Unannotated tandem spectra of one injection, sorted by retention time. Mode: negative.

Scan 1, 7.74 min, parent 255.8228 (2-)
tall (30-100%): 219.846 | short (0-10%): 112.985, 201.835, 217.850, 255.822

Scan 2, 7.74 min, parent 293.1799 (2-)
tall (30-100%): 96.959, 293.180 | short (0-10%): 50.095, 50.446, 60.573, 67.659, 70.769, 72.165, 82.469, 89.615, 92.995, 103.919, 164.835, 169.676, 173.880, 178.993, 193.159, 219.026, 242.987, 252.987, 272.996, 301.705

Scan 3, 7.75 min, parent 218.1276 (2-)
tall (30-100%): 127.870, 159.860 | short (0-10%): 57.973, 60.571, 61.987, 69.299, 115.910, 119.017, 120.375, 122.893, 125.872, 128.878, 132.990, 157.886, 158.846, 170.987, 172.867, 173.996, 174.989, 175.037, 178.992, 181.897, 186.889, 190.992, 198.981, 198.999

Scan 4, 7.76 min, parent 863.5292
tall (30-100%): 213.015, 215.937, 215.963 | medium (10-30%): 290.015, 527.988

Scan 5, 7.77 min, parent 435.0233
tall (30-100%): 435.023 | short (0-10%): 125.932, 169.038, 219.011, 219.029, 272.162, 307.002, 315.010, 327.006, 347.012, 374.988, 395.004, 415.023

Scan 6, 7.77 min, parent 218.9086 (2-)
tall (30-100%): 160.841, 174.990, 198.981, 201.835 | medium (10-30%): 60.930, 129.867, 132.990, 158.892, 170.987, 175.037, 178.993, 184.876, 190.992, 198.999 | short (0-10%): 61.987, 127.870, 128.870, 142.897, 154.993, 159.893, 201.879, 202.887, 232.088

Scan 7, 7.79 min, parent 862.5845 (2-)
tall (30-100%): 213.015, 219.116 | medium (10-30%): 60.572, 62.165, 82.393, 367.372, 486.267, 531.548

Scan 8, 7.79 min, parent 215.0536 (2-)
tall (30-100%): 125.872 | medium (10-30%): 157.863, 166.992, 182.859, 194.988 | short (0-10%): 60.570, 78.855, 78.918, 82.153, 116.995, 122.894, 126.880, 128.995, 135.616, 159.042, 170.870, 171.101, 186.898, 195.007, 197.118, 219.108, 219.134

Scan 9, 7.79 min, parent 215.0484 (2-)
tall (30-100%): 125.873 | medium (10-30%): 157.863, 182.859, 194.988 | short (0-10%): 55.327, 59.013, 60.570, 61.987, 68.815, 82.461, 84.211, 90.331, 92.234, 96.148, 116.995, 122.893, 126.881, 128.995, 153.128, 159.042, 164.996, 166.992, 167.010, 170.870, 186.897, 195.007, 197.119, 219.114

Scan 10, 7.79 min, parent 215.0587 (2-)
tall (30-100%): 125.872 | medium (10-30%): 157.863, 166.992, 182.859, 194.988 | short (0-10%): 57.297, 59.878, 60.569, 70.115, 78.751, 80.916, 82.080, 114.836, 116.995, 122.894, 126.880, 128.995, 153.128, 159.042, 164.996, 167.006, 170.871, 171.102, 186.898, 195.007, 197.120, 200.958, 219.103

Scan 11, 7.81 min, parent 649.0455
tall (30-100%): 649.046 | medium (10-30%): 215.187, 435.022 | short (0-10%): 207.781, 213.014, 261.994, 347.013, 367.020, 387.024, 434.025, 521.018, 580.055, 629.043

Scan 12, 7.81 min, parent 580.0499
tall (30-100%): 580.050 | short (0-10%): 60.923, 60.927, 367.036, 378.879, 413.023, 491.045, 559.039, 560.041

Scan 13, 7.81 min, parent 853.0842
tall (30-100%): 853.086 | medium (10-30%): 123.888, 213.015, 241.755, 350.431

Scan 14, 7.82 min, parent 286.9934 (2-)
tall (30-100%): 286.992 | medium (10-30%): 266.984 | short (0-10%): 59.024, 60.564, 69.589, 116.995, 141.542, 208.429, 216.989, 219.313, 226.992, 236.996, 238.993, 246.998, 250.486, 305.001

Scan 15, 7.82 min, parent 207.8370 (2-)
tall (30-100%): 125.872, 127.870, 162.839, 163.847 | medium (10-30%): 157.863, 159.860 | short (0-10%): 60.563, 61.987, 99.925, 161.885, 163.985, 176.858, 207.838, 219.297

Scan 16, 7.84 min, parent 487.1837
tall (30-100%): 73.040, 259.107, 487.184 | short (0-10%): 60.922, 60.925, 61.956, 85.040, 173.058, 196.819, 312.112, 395.732, 426.983, 446.998

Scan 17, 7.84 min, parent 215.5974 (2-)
tall (30-100%): 125.873 | medium (10-30%): 157.863 | short (0-10%): 60.571, 122.894, 126.880, 127.869, 128.995, 153.129, 159.042, 166.992, 170.870, 182.860, 194.987, 195.006, 197.118, 219.091

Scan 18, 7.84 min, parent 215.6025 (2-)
tall (30-100%): 125.873 | medium (10-30%): 157.863 | short (0-10%): 60.570, 116.995, 122.893, 126.880, 128.995, 166.992, 170.870, 171.100, 182.859, 194.988, 197.118, 219.095

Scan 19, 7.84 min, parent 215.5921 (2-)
tall (30-100%): 125.872 | medium (10-30%): 157.862 | short (0-10%): 60.569, 61.987, 116.995, 122.893, 126.880, 127.870, 153.128, 159.042, 166.992, 170.871, 182.859, 194.987, 195.005, 197.119, 219.074, 219.099

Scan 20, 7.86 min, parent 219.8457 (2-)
tall (30-100%): 219.846 | medium (10-30%): 160.842 | short (0-10%): 129.867, 143.898, 159.893, 184.876, 201.835, 201.880, 202.887

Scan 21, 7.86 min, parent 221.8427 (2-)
tall (30-100%): 221.843 | medium (10-30%): 162.839 | short (0-10%): 161.894, 176.837, 184.875, 186.873, 201.880, 202.887, 203.832, 203.877, 204.883, 219.846

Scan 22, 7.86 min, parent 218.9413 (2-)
tall (30-100%): 160.842, 174.990 | medium (10-30%): 129.866, 170.987, 178.992, 184.876, 198.981, 199.000, 201.835 | short (0-10%): 60.924, 61.987, 128.870, 132.990, 158.893, 159.893, 166.866, 175.037, 190.992, 201.880, 202.887, 237.855

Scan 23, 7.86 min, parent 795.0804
tall (30-100%): 60.918, 60.922, 155.051, 213.014, 701.318, 795.078 | medium (10-30%): 171.132, 257.029, 322.340

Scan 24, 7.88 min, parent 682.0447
tall (30-100%): 213.015, 453.034, 682.042 | medium (10-30%): 143.010 | short (0-10%): 60.923, 109.868, 125.096, 160.842, 239.011, 650.054

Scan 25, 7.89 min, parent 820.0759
tall (30-100%): 60.923, 820.078 | medium (10-30%): 59.953, 131.015, 170.022, 301.709, 355.651, 522.522, 701.856

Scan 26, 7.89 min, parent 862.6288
tall (30-100%): 215.959, 215.985 | medium (10-30%): 92.062, 117.990, 213.014, 357.026, 483.782, 501.168, 530.643, 530.733, 653.125, 694.242

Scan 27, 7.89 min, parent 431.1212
tall (30-100%): 173.058, 199.037, 215.959, 231.075 | medium (10-30%): 390.996, 411.005 | short (0-10%): 57.008, 160.842, 162.839, 165.159, 169.104, 171.056, 187.098, 215.985, 231.011, 351.002, 370.993

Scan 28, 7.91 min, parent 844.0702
tall (30-100%): 215.852, 215.878 | medium (10-30%): 60.752, 60.755, 67.394, 80.243, 100.834, 114.683, 138.577, 175.613

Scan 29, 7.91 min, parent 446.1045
tall (30-100%): 162.839, 446.104 | short (0-10%): 60.924, 128.878, 160.842, 301.709, 363.976, 411.135

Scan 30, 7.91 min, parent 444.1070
tall (30-100%): 160.842, 444.106 | short (0-10%): 128.843, 162.839, 196.887, 215.853, 215.879, 409.137

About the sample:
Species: Danio rerio
MS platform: Thermo Q Exactive HF-X Orbitrap
Study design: Lipidomics of skeletal muscle from zebrafish lacking Tango2, a gene mutated in human episodic rhabdomyolysis, compared with wild-type siblings. The study asks how Tango2 deficiency alters glycerolipid composition at the basal state.
Run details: method: reversed phase C18, positive/negative switching, lipidomics; time: 4 weeks; material: muscle; genotype: tango2 mutant; chromatography: Reversed phase; ACQUITY UPLC BEH C18 (100 x 2.1mm,1.7um)
Study: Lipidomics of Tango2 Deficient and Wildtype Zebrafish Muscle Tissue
